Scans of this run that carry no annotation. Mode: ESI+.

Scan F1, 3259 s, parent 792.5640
651.6796 25
607.7223 100
606.7836 24
605.7309 14
184.0499 7

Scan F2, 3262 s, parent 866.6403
848.9268 6
808.7783 100
807.6178 12
781.6182 7
735.7576 8
734.6866 6
725.7804 6
683.5554 13
681.6726 92
184.0702 9

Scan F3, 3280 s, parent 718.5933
700.7309 11
577.6064 98
576.6116 13
575.6103 9
185.0717 11
184.0098 100

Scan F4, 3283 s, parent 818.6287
800.9108 8
760.7053 16
759.5732 72
720.5945 10
677.6678 62
676.8057 6
640.8832 4
638.7682 13
635.5893 18
633.7734 100
632.8028 18
631.6336 14
185.1122 5
183.9939 23

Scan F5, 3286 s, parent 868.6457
850.8449 17
810.8596 71
809.8411 61
808.7090 14
770.8702 6
685.7855 7
684.9736 5
683.7916 100
682.7729 8
681.9188 14
605.8577 5
584.3929 8
476.6696 6
184.1386 14

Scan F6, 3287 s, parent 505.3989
497.4626 9
488.4988 29
487.4970 100
469.5540 7
449.4308 5
446.3469 12
445.3508 9
109.1072 4

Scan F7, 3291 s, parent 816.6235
758.7085 13
757.6829 4
675.6432 28
631.7193 100
184.0136 10

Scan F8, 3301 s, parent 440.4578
431.2995 5
423.4796 44
395.3456 7
392.4292 5
385.3451 10
384.3178 100
383.1892 26
380.4593 9
328.2763 13
193.2488 7

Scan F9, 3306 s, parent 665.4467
665.4545 9
648.5533 9
609.4072 25
553.3392 14
552.3394 8
497.2744 11
496.2612 6
402.8876 6
396.2718 10
319.7911 5
291.7069 5
245.1755 5
185.0765 13
184.0737 100

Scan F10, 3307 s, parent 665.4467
651.7346 8
650.7012 7
648.5916 69
647.7217 100
646.9509 31
630.6522 30
629.7546 7
609.5781 88
608.6564 23
607.5777 18
602.8244 8
553.4700 18
281.1553 6
184.0517 28

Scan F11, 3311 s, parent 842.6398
784.7563 17
783.6759 11
701.7063 52
657.7374 100
656.8133 11
655.7654 5
184.1371 8

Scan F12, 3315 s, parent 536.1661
415.0377 61
359.0293 16
344.9773 23
341.0185 16
326.9664 10
299.0624 100
281.0517 99
239.0956 6
225.0434 4
223.0642 13
221.0850 14
167.0558 11
149.0452 59
147.0660 9

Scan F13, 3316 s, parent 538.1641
521.1121 100
505.1796 41
504.3785 4
283.0578 10
281.0643 7

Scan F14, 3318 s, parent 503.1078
415.0377 35
359.0292 18
344.9772 48
341.0185 16
326.9666 21
299.0624 72
281.0517 73
239.0955 9
221.0849 24
167.0558 19
149.0452 100
147.0661 15

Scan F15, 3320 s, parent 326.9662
326.9662 100
311.9411 2

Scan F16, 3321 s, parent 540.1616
419.0331 30
348.9729 32
346.9743 38
303.0568 41
302.0597 38
301.0596 95
300.0623 26
299.0622 30
285.0464 36
284.0494 32
283.0487 100
281.0516 31
151.0418 66
149.0451 81

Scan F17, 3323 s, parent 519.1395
415.0367 28
359.0287 13
344.9771 38
341.0176 12
326.9664 17
299.0622 100
281.0515 98
239.0955 6
225.0429 6
223.0642 9
221.0846 16
167.0558 13
149.0451 73
147.0659 12

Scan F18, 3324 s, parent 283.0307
268.9952 12
267.9989 14
267.0172 97
266.0207 100

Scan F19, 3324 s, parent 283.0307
269.0703 15
268.1583 20
267.2162 66
265.2998 100
247.3015 18
241.2310 17
139.0120 5
132.9692 10
109.0810 6

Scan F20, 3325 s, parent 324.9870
324.9870 100
309.9623 1

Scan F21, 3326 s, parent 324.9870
307.3270 100
283.2766 15
265.1555 21
255.0496 6
241.2879 5
239.1853 7
229.2180 6
227.2597 7
205.2526 6
193.1152 16
149.1223 6

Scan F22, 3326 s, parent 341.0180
327.2565 9
326.0449 99
325.0672 100
323.3549 14
267.1868 4
95.1191 4

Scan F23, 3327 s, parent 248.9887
239.0392 41
231.1974 29
192.0816 4
176.0668 14
137.0223 5
132.9360 11
132.0950 100

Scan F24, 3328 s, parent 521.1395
502.4976 5
282.2797 18
265.2723 20
264.2689 100
252.2690 12
149.0453 5

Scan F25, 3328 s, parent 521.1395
505.1617 100
503.5787 20
502.6097 42
490.5812 6
301.0852 11
300.1171 4
299.0435 8
283.0850 25
282.1391 15
281.0837 19
265.2754 10
264.2837 49

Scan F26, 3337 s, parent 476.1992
369.1222 21
355.0717 6
313.1130 5
299.0624 51
295.1035 40
285.0092 5
281.0516 46
239.0953 37
225.0435 86
221.0849 100
207.0327 16
167.0556 18
149.0451 86
147.0660 13

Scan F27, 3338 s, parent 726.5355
708.6437 29
707.6635 24
667.5860 4
666.5914 6
366.2850 40
365.2956 100
364.3134 84
363.3542 16
362.3228 34
361.3038 21

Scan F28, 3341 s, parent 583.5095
565.5740 33
527.4204 52
509.5775 8
491.5687 15
471.3954 5
287.2346 5
285.2047 15
279.2138 100
277.2360 5
271.2880 4
269.2162 17
267.1488 7
261.2643 5
203.1263 7

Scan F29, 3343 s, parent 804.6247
621.4860 28
619.5687 5
599.5042 5
184.0737 100
146.9821 15

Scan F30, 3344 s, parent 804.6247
746.7117 100
745.6221 53
663.6519 8
621.6131 12
619.6763 55
605.6690 20
184.0070 10

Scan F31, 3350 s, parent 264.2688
247.1392 11
245.2752 16
236.1700 5
189.1194 6
180.2030 6
135.1737 10
133.0777 84
132.0974 100
121.1195 13
96.1161 7
82.0915 37

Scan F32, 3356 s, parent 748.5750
705.6353 10
704.6729 14
624.6716 7
385.3557 5
364.3284 13
186.0047 7
185.0400 24
184.0547 100

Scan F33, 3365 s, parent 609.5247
592.4964 18
591.5629 68
517.5980 12
355.1382 27
311.3163 10
305.2952 55
287.2878 15
285.3113 20
279.2619 100
269.3177 16
267.2777 9
215.2003 8
203.2157 14
189.1341 9

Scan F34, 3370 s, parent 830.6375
771.4945 15
647.5010 100
625.5197 18
184.0737 66
146.9820 46

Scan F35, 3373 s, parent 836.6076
777.6356 8
651.6574 12
186.0461 8
184.9934 21
183.9894 100

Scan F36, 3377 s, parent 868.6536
810.6708 46
809.5892 13
808.5157 19
727.6717 7
683.7384 100
682.7680 5
490.4609 5
478.4554 5

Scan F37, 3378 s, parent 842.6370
784.6661 10
783.7032 22
657.6315 100

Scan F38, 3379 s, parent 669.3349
653.3447 11
652.4218 41
651.7902 11
340.0407 41
296.2944 21
295.3290 100
277.3312 13

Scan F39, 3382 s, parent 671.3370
654.2740 100
342.1127 30
278.3096 4
153.2006 7
139.0807 5

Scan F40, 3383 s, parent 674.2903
674.2911 100
581.5677 3
558.7067 4
364.2615 11
311.2586 59
266.2829 4
151.0941 3
144.8417 3
121.1007 4

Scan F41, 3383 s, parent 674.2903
657.5637 9
656.6547 27
655.7011 9
390.4187 5
364.2734 100
336.3587 4
311.3106 16

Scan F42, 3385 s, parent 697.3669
680.6342 6
679.7973 15
678.8422 6
653.6546 4
639.6708 4
599.6342 100
577.6154 17
573.6312 16
572.7339 12
524.1655 4
452.5174 4

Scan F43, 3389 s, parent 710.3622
693.5563 11
692.6974 23
691.7023 14
651.6616 8
612.7495 9
586.6255 84
585.6448 100
563.6950 10
530.7254 7
385.3234 11
350.3122 10
311.2728 9
184.9856 8
184.0213 22

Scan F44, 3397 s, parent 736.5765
186.0779 10
185.0772 25
184.0737 100

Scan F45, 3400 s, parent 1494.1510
1435.3186 6
943.6989 6
917.7654 5
774.6846 14
760.6818 100
748.6774 13
734.6583 92

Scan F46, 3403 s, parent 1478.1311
1420.2463 7
944.7842 8
943.7739 8
775.7263 10
774.7158 12
761.7034 55
760.6740 73
745.7063 9
744.7018 14
734.6567 7
733.6991 9
732.6669 12
719.6920 73
718.6655 100

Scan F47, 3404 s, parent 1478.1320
1419.1611 5
943.7478 8
774.7007 13
760.6977 63
744.7209 11
734.6976 8
732.6991 10
718.6596 100

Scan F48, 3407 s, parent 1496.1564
1437.2906 9
944.8545 6
918.9071 6
776.8500 7
775.8382 15
774.7771 9
762.7448 39
761.7706 100
760.7532 66
749.7568 13
748.7411 9
736.7367 36
735.7323 82
734.7546 61

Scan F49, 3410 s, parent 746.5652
605.6707 93
604.7030 33
603.6812 10
185.0443 5
184.0398 100

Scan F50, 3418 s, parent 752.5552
734.6767 26
611.6771 100
394.3563 21
393.3690 34
392.3901 27
391.3734 7
389.3700 13
388.3652 20
387.3760 9
366.3349 25
365.3314 49
364.3307 35
361.3354 6
360.3350 9

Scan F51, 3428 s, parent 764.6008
187.0817 9
186.0782 40
185.0774 40
184.0739 100

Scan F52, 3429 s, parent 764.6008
623.7925 6
187.0369 8
186.0114 45
185.0222 47
184.0258 100

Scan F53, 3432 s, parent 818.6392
760.7137 100
759.6615 21
677.7089 17
633.7323 26
184.0020 42

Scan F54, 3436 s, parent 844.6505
826.9115 6
786.7084 100
785.6501 48
784.7077 8
703.7717 88
661.6903 6
659.6909 80
658.8171 7
657.7039 7
588.4589 4
504.4863 4
183.9463 18

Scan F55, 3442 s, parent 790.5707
747.6520 100
731.7669 18
667.7134 6
649.6975 100
605.7198 32
187.0255 4
186.0434 22
185.0528 28
184.0556 85

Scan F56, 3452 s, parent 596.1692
418.9957 6
415.0371 9
400.9851 15
355.0704 100
344.9764 6
299.0621 18
285.0099 32
281.0514 18
266.9994 9
239.0952 14
221.0846 32
149.0450 19

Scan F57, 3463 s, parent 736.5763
186.0780 11
185.0772 27
184.0737 100

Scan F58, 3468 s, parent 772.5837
729.6208 6
713.5909 5
712.6378 4
631.6808 84
630.7039 37
629.6783 9
184.0183 100

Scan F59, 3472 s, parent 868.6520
685.4169 41
683.5970 12
504.3460 14
184.0737 100

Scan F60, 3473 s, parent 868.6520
810.8584 45
809.7386 13
808.9496 14
783.7087 6
685.5892 17
683.7537 100
586.5106 4
504.5464 9
184.1089 4

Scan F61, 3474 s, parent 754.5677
711.4952 31
695.5001 24
613.5156 56
591.5352 39
571.4688 36
549.4795 14
391.3123 75
390.3092 100
389.3059 54
365.2650 14
184.0737 44
164.0086 59
146.9821 35
120.9663 16

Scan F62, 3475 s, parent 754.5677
736.6672 29
735.6641 8
711.5741 10
695.6182 17
613.6228 14
391.3528 33
390.3389 48
389.3374 24
366.2888 45
365.2934 100
364.3168 79
267.2727 4
266.2639 4

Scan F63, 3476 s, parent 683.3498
666.2719 93
664.5875 9
627.6115 5
340.0593 31
309.3293 100
291.3359 19

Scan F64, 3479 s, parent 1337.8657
1320.1516 66
1134.8094 30
1133.8447 72
1117.0309 67
1055.7999 20
972.8951 29
971.8768 48
970.7865 46
969.7123 20
954.8101 37
792.9135 24
786.8151 100
761.4609 24
630.6599 64

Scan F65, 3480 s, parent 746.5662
605.6247 87
604.6550 16
603.6140 7
184.9610 4
183.9743 100

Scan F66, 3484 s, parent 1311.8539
1294.5179 48
1293.8610 43
1083.8638 24
1035.2062 21
971.6220 33
928.9147 84
825.8214 66
792.1414 20
787.7543 21
786.7367 100
760.5411 76
639.6886 23
604.7770 38
552.5438 25

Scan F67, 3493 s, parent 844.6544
786.7096 100
785.6427 12
682.6987 9
659.6983 88
184.0519 11

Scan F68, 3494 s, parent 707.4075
690.3716 53
351.3998 100
333.4087 29
322.0463 33
185.0133 5
184.0406 58

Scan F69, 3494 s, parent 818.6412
775.6277 20
760.7667 27
759.6318 26
695.5797 4
677.6582 20
676.7719 8
633.6542 100
505.4522 5
504.4548 11
183.9995 40

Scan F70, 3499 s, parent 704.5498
704.5562 4
365.2657 5
341.2961 21
340.2930 33
339.2896 18
314.2777 4
184.0737 100

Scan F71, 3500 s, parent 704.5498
686.6968 25
685.7164 13
392.3579 9
391.3674 14
390.3560 9
366.3193 46
365.3322 100
364.3361 74
341.3514 14
340.3668 26
339.3468 17
184.0335 16

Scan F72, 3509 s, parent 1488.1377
1176.9004 15
1019.7272 7
991.5651 9
969.9607 66
884.8151 20
800.6682 19
786.6945 59
783.8300 7
782.8595 7
775.9440 7
771.5010 20
721.4918 11
703.6796 100
670.7672 7

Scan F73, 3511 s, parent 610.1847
418.9962 6
415.0377 11
400.9857 14
355.0709 100
344.9775 5
299.0625 17
285.0103 25
281.0518 17
266.9996 7
239.0956 12
221.0849 29
149.0453 16

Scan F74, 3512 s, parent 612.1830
417.0361 13
402.9835 17
357.0685 100
356.0714 47
355.0708 66
299.0624 16
287.0073 18
285.0101 27
283.0488 12
281.0515 16
239.0955 16
223.0813 13
221.0848 36
149.0452 25

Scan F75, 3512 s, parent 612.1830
579.1633 8
373.1206 5
357.0916 100
356.1108 49
355.1016 65

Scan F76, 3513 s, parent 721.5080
705.7034 8
703.8352 7
702.7134 6
686.8691 8
685.7903 6
663.5500 22
606.8127 14
597.7218 13
580.6793 37
579.7925 11
452.5248 5
186.0831 5
185.0093 39
184.0722 100

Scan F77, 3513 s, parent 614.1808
404.9810 14
359.0660 54
358.0684 47
357.0681 100
356.0717 30
355.0706 23
301.0592 19
287.0071 33
285.0096 16
283.0487 18
223.0812 27
222.0850 14
221.0849 26
149.0451 26

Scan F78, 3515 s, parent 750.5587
732.7224 13
708.7103 7
707.6523 100
663.5846 31
626.7194 35
625.6628 31
609.7440 15
412.3677 13
392.3781 17
390.3357 31
387.3511 20
364.3433 50
185.0601 9
184.0674 52

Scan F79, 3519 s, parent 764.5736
387.2895 5
264.2688 13
186.0779 12
185.0773 14
184.0738 40
102.1277 100

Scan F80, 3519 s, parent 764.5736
746.6973 20
665.7203 13
664.6504 9
663.5759 9
623.7729 8
602.7657 17
586.7784 12
584.7357 60
579.7090 11
387.3521 43
378.3372 100
186.1417 32
185.0456 38
184.0422 88

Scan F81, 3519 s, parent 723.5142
705.7882 4
664.6135 100
663.4886 33
599.6405 96
598.5971 4
577.7081 7
266.3336 4

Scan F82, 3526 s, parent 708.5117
664.4610 14
608.3965 61
607.3920 10
552.3328 100
551.3295 30
496.2704 64
495.2670 30
440.2070 6

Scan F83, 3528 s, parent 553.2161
497.2733 100
496.2711 42
495.2433 5
441.2107 37
440.2075 29
439.2064 5
385.1489 5
241.0931 5
226.0440 5
224.0816 5
223.0816 7
222.0845 6
221.0843 11
149.0448 7

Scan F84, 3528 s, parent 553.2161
536.1869 62
535.1193 8
497.3401 41
496.3708 100
495.4280 16
446.1620 11
372.1494 13
371.1898 8
370.1939 6
297.1223 5
296.1029 5
223.0538 7
222.0765 9
221.0720 8

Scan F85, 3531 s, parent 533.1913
525.6774 9
524.7238 12
516.5174 48
514.5862 9
505.7472 8
497.5039 22
477.6548 29
443.2017 56
369.2485 64
296.2988 9
295.1336 78
264.3224 36
239.0898 21
221.1760 100

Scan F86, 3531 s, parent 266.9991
224.9792 100
223.9785 27

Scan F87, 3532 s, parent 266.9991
250.2492 12
249.2142 100
231.2488 34
222.1548 15
211.1282 20
207.0813 14
203.2513 9
192.2433 7
182.9423 9
179.1672 18
169.1115 9
149.0325 6
109.0658 6
95.1219 9

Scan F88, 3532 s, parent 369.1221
299.0624 44
281.0517 45
225.0436 5
167.0558 19
149.0452 100
147.0660 15

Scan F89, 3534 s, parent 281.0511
269.0319 35
262.2603 38
245.2466 100
239.2815 94
235.1967 62
221.1843 23
207.0949 47
206.2167 42
204.1725 68
201.2369 29
193.1289 57
161.1325 25
153.1674 44
151.1881 28

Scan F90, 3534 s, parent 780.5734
639.5765 6
597.4825 7
394.3005 9
393.2965 18
392.2936 13
389.2969 62
388.2935 100
387.2902 52
295.3199 4
294.3164 6
184.0738 55
146.9828 4
107.0856 4
95.0856 4

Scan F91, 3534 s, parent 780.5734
762.7137 27
761.6193 5
721.6188 11
639.6973 48
419.3513 6
394.3672 53
393.3733 100
392.3646 70
391.4002 5
390.4225 5
389.3590 28
388.3653 42
387.3691 24
184.0272 4

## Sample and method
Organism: Homo sapiens
MS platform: LTQ Orbitrap Velos
Study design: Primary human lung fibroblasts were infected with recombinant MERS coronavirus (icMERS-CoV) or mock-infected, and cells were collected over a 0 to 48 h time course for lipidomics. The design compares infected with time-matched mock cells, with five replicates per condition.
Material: primary lung fibroblasts
Treatment: mock infection (no virus)
Time: 24 h
Method: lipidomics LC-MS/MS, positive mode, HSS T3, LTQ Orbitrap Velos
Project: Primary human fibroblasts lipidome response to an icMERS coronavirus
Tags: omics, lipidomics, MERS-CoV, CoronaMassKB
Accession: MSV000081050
